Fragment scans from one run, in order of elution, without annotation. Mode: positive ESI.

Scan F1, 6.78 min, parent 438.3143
# above 60% of base peak
266.288
# 5-25%
267.291; 284.299; 149.101; 364.261; 155.014; 189.132
# below 5%
165.094; 337.211; 98.989; 420.291; 147.120; 285.300; 175.115

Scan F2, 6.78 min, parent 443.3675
# above 60% of base peak
149.100
# 25-60%
189.131
# 5-25%
203.146; 175.117; 150.104; 135.121; 425.345; 190.137; 191.111; 145.105; 151.080; 109.106; 268.295; 161.138

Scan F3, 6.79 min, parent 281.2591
# above 60% of base peak
95.090; 81.075; 109.106; 147.121; 107.089; 97.106; 83.090; 121.105
# 25-60%
133.105; 119.090; 135.121; 93.075; 149.136; 161.138

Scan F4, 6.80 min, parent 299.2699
# above 60% of base peak
95.090; 109.106
# 25-60%
81.075; 133.105; 121.105; 135.121; 83.090; 147.121; 107.090; 97.106; 93.074; 149.137; 119.090; 161.136

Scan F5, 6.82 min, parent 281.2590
# above 60% of base peak
95.090; 81.075; 109.105
# 25-60%
121.106; 133.105; 147.121; 83.091; 119.089; 107.090; 97.106; 93.075; 105.074; 135.120; 91.059

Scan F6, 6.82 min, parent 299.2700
# above 60% of base peak
95.090; 81.075; 109.105
# 25-60%
83.091; 133.105; 121.105; 107.090; 97.106; 135.121; 93.074; 147.121; 119.089; 149.136; 123.122

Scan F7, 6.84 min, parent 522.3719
# above 60% of base peak
184.077
# 5-25%
104.112; 185.079; 504.348
# below 5%
86.102; 125.004; 339.293; 258.114; 131.075

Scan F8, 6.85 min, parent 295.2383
# above 60% of base peak
151.116; 179.147; 93.075; 107.090; 95.089
# 25-60%
81.075; 135.121; 119.090; 79.059; 121.106; 163.115; 105.075; 109.104; 161.136

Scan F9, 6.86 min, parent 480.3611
# above 60% of base peak
184.077; 104.111
# 25-60%
125.004; 181.030; 240.103
# 5-25%
86.101; 356.152; 165.094; 166.065; 105.115; 185.081; 241.106
# below 5%
149.101; 310.142

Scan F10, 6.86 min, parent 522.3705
# above 60% of base peak
184.077
# 25-60%
104.112
# 5-25%
86.100; 185.079
# below 5%
125.004; 504.342; 131.075; 339.292; 519.336; 105.115; 520.332; 184.029; 135.086; 145.103

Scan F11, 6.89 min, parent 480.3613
# above 60% of base peak
184.077
# 25-60%
104.112; 165.094; 125.004; 240.102; 356.154
# 5-25%
181.030; 86.102; 310.148; 231.142; 357.157; 355.219; 205.124; 177.097

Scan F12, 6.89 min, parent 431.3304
# above 60% of base peak
271.208; 253.198
# 5-25%
157.106; 254.201; 159.121; 413.307; 272.212; 147.122; 175.115; 133.105; 121.104; 107.090; 173.137; 145.103

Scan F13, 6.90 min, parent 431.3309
# above 60% of base peak
271.209; 253.198
# 25-60%
157.105
# 5-25%
272.211; 254.200; 159.121; 175.116; 413.307; 147.121; 121.106; 137.065; 133.105; 273.221; 171.120

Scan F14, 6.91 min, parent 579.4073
# above 60% of base peak
367.339
# 25-60%
385.350; 141.022; 368.342
# 5-25%
241.198; 386.351; 259.208; 255.213; 187.152; 159.033; 577.365; 147.120; 201.168; 215.183

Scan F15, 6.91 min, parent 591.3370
# above 60% of base peak
301.158
# 25-60%
180.106
# 5-25%
302.161; 303.172; 466.236
# below 5%
181.109; 467.240; 299.141; 304.175

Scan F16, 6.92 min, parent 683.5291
# above 60% of base peak
353.182; 681.492
# 25-60%
355.179; 645.240; 335.169; 354.181; 598.907; 317.210; 598.399; 169.030; 680.469
# 5-25%
352.183; 681.434; 383.228

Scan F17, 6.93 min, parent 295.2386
# above 60% of base peak
151.116; 81.039
# 25-60%
165.131; 95.054; 81.075; 105.074; 107.091; 93.074; 91.060; 79.059; 119.090; 277.219; 133.105; 109.106

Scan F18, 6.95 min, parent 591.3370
# above 60% of base peak
301.158
# 25-60%
180.106
# 5-25%
466.236; 302.161; 303.173; 467.241; 181.110
# below 5%
299.141; 304.176; 124.079

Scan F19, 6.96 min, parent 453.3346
# above 60% of base peak
115.042
# 25-60%
165.095; 107.089; 361.276; 317.250; 133.105; 135.119; 119.089; 357.279; 123.048; 205.127
# 5-25%
177.093; 173.140; 109.105

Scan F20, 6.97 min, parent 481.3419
# above 60% of base peak
317.247
# 25-60%
187.040
# 5-25%
318.249; 165.096; 184.079; 224.094; 479.314; 104.112; 317.211; 240.101; 479.275; 123.117; 315.225; 125.005

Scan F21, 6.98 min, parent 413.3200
# above 60% of base peak
137.064
# 25-60%
177.094; 191.111
# 5-25%
163.079; 135.122; 138.068; 123.120; 178.097; 109.107; 119.090; 109.069; 133.105; 107.089; 203.111

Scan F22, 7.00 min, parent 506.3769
# above 60% of base peak
184.077; 104.112
# 25-60%
125.003; 240.102
# 5-25%
181.030; 86.102; 105.115; 185.081; 241.106; 503.346
# below 5%
166.067; 109.106; 504.337; 141.025

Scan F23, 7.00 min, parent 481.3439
# above 60% of base peak
224.095
# 25-60%
317.247; 184.078; 187.043; 165.096
# 5-25%
348.222; 318.254; 149.101; 280.155; 119.091; 292.156; 104.108; 147.123; 125.005

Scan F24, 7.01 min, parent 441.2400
# above 60% of base peak
149.100; 189.129
# 25-60%
165.096; 135.122
# 5-25%
121.105; 161.138; 151.080; 147.123; 175.116; 337.209; 95.088; 107.091; 145.100; 203.146

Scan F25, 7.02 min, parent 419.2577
# above 60% of base peak
197.084
# 5-25%
399.326; 231.103; 133.106; 147.121; 107.090; 235.103; 123.119; 195.105; 159.123; 201.167; 154.068; 357.281; 175.150

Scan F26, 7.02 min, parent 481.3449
# above 60% of base peak
317.248; 149.102; 165.096
# 25-60%
224.096; 479.314; 187.039; 479.268; 184.076
# 5-25%
181.031

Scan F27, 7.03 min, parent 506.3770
# above 60% of base peak
184.077
# 25-60%
104.113; 503.357; 125.003
# 5-25%
181.029; 86.102; 504.363; 240.102; 131.075; 95.089; 149.138; 103.079; 107.089; 109.105

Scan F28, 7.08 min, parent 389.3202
# above 60% of base peak
371.297
# 25-60%
215.183; 135.120; 147.121; 161.136; 149.138; 121.106; 175.152; 107.091; 163.152
# 5-25%
109.105; 372.301; 133.105; 261.187

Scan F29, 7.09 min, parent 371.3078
# above 60% of base peak
161.138; 133.105; 215.184; 135.121; 107.089; 121.105; 147.121; 163.152; 119.092; 95.092
# 25-60%
159.122; 109.105; 149.136; 105.075

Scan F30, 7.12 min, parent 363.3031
# above 60% of base peak
123.048
# 25-60%
149.064; 163.078
# 5-25%
137.064; 124.053; 177.099; 95.090; 151.079; 83.091; 135.121; 164.085

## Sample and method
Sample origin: Mus musculus
MS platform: impact
Study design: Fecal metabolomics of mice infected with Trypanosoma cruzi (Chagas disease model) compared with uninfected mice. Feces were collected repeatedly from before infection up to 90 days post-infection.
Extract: 50% methanol
Infection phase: post
Material: feces
Method: LC-MS C18 positive ESI, maXis Impact
Latitude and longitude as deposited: 32.84 N, 117.26 W
Treatment: Trypanosoma cruzi infection (CL+Luc)
Time: day 64 post-infection
Health: Chagas disease (infected)
Tags: Chagas, fecal, Trypanosoma cruzi
